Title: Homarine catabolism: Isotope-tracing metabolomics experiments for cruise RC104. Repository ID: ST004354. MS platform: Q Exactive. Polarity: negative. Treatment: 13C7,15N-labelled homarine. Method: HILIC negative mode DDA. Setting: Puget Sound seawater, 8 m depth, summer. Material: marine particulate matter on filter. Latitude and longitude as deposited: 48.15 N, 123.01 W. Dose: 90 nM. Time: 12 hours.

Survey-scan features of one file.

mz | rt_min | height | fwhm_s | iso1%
236.124 | 2.15 | 1.9e4 | 8 | -
160.953 | 2.15 | 1.2e4 | 31 | -
193.107 | 2.17 | 4.8e4 | 16 | -
127.896 | 2.17 | 1.1e4 | 11 | -
163.039 | 2.19 | 4.2e4 | 13 | -
169.928 | 2.19 | 1.3e4 | 17 | -
147.019 | 2.19 | 1.3e4 | 7 | -
305.124 | 2.22 | 7.4e4 | 12 | 18
287.129 | 2.22 | 2.7e4 | 9 | -
265.157 | 2.22 | 1.4e4 | 48 | -
223.061 | 2.22 | 1.3e4 | 15 | -
154.086 | 2.24 | 5.6e4 | 116 | -
199.006 | 2.24 | 3.8e4 | 16 | -
212.019 | 2.24 | 3.0e4 | 16 | -
153.018 | 2.24 | 1.9e4 | 9 | -
337.150 | 2.24 | 1.6e4 | 7 | -
197.030 | 2.24 | 1.2e4 | 13 | -
189.112 | 2.24 | 1.1e4 | 21 | -
61.017 | 2.26 | 5.1e4 | 5 | -
379.115 | 2.26 | 3.5e4 | 14 | -
211.279 | 2.28 | 4.5e4 | 20 | -
213.043 | 2.30 | 3.9e4 | 14 | -
212.131 | 2.30 | 3.8e4 | 26 | -
241.071 | 2.30 | 2.4e4 | 24 | -
172.014 | 2.30 | 1.8e4 | 18 | -
474.285 | 2.30 | 1.3e4 | 53 | -
137.060 | 2.30 | 1.2e4 | 25 | -
157.086 | 2.33 | 5.7e4 | 17 | -
183.102 | 2.33 | 4.7e4 | 20 | -
225.160 | 2.33 | 3.5e4 | 9 | -
224.984 | 2.33 | 2.7e4 | 26 | -
273.098 | 2.33 | 1.7e4 | 24 | -
104.024 | 2.33 | 1.5e4 | 13 | -
193.086 | 2.35 | 5.1e4 | 6 | -
291.108 | 2.35 | 2.9e4 | 8 | -
273.065 | 2.35 | 1.9e4 | 5 | -
169.050 | 2.35 | 1.7e4 | 15 | -
245.103 | 2.37 | 8.1e4 | 8 | -
122.035 | 2.37 | 7.7e4 | 8 | -
163.062 | 2.37 | 7.3e4 | 8 | -
136.050 | 2.37 | 7.0e4 | 13 | -
66.008 | 2.37 | 6.7e4 | 8 | -
95.024 | 2.37 | 6.2e4 | 8 | -
124.050 | 2.37 | 6.2e4 | 13 | -
155.070 | 2.37 | 5.8e4 | 9 | -
108.019 | 2.37 | 5.2e4 | 8 | -
111.019 | 2.37 | 4.1e4 | 5 | -
173.117 | 2.37 | 3.9e4 | 6 | -
217.107 | 2.37 | 3.0e4 | 8 | -
125.060 | 2.37 | 2.5e4 | 17 | -
169.086 | 2.37 | 2.5e4 | 8 | -
138.030 | 2.37 | 2.4e4 | 24 | -
173.081 | 2.37 | 2.4e4 | 6 | -
84.019 | 2.37 | 2.0e4 | 31 | -
152.045 | 2.37 | 1.8e4 | 24 | -
132.019 | 2.37 | 1.8e4 | 108 | -
202.073 | 2.37 | 1.8e4 | 21 | -
150.030 | 2.37 | 1.5e4 | 12 | -
108.044 | 2.37 | 1.5e4 | 27 | -
156.066 | 2.37 | 1.4e4 | 21 | -
184.062 | 2.37 | 1.4e4 | 25 | -
149.096 | 2.37 | 1.3e4 | 13 | -
143.070 | 2.39 | 6.5e4 | 8 | -
171.065 | 2.39 | 4.5e4 | 4 | -
185.081 | 2.39 | 3.9e4 | 9 | -
115.039 | 2.39 | 3.8e4 | 6 | -
93.000 | 2.39 | 3.3e4 | 7 | -
159.102 | 2.39 | 3.3e4 | 7 | -
201.076 | 2.39 | 3.3e4 | 6 | -
238.127 | 2.39 | 3.1e4 | 6 | -
138.018 | 2.39 | 3.1e4 | 25 | -
74.989 | 2.39 | 2.9e4 | 15 | -
137.023 | 2.39 | 2.7e4 | 25 | -
203.091 | 2.39 | 2.6e4 | 9 | -
257.103 | 2.39 | 2.3e4 | 6 | -
127.039 | 2.39 | 2.2e4 | 11 | -
93.018 | 2.39 | 2.1e4 | 14 | -
127.075 | 2.39 | 2.0e4 | 17 | -
243.087 | 2.39 | 2.0e4 | 20 | -
201.112 | 2.39 | 1.8e4 | 10 | -
113.059 | 2.39 | 1.8e4 | 12 | -
151.039 | 2.39 | 1.7e4 | 38 | -
236.124 | 2.39 | 1.7e4 | 20 | -
187.097 | 2.39 | 1.7e4 | 30 | -
259.082 | 2.39 | 1.7e4 | 5 | -
141.018 | 2.39 | 1.5e4 | 11 | -
119.060 | 2.39 | 1.3e4 | 11 | -
165.055 | 2.39 | 1.2e4 | 9 | -
167.070 | 2.39 | 1.2e4 | 39 | -
195.066 | 2.39 | 1.1e4 | 12 | -
357.061 | 2.41 | 8.6e4 | 5 | -
131.035 | 2.41 | 5.8e4 | 8 | -
187.060 | 2.41 | 4.0e4 | 13 | -
215.099 | 2.41 | 3.3e4 | 13 | -
92.020 | 2.41 | 3.0e4 | 19 | -
135.066 | 2.41 | 2.7e4 | 50 | -
141.055 | 2.41 | 2.4e4 | 8 | -
201.124 | 2.41 | 2.2e4 | 7 | -
97.028 | 2.41 | 1.7e4 | 7 | -
229.071 | 2.41 | 1.6e4 | 13 | -
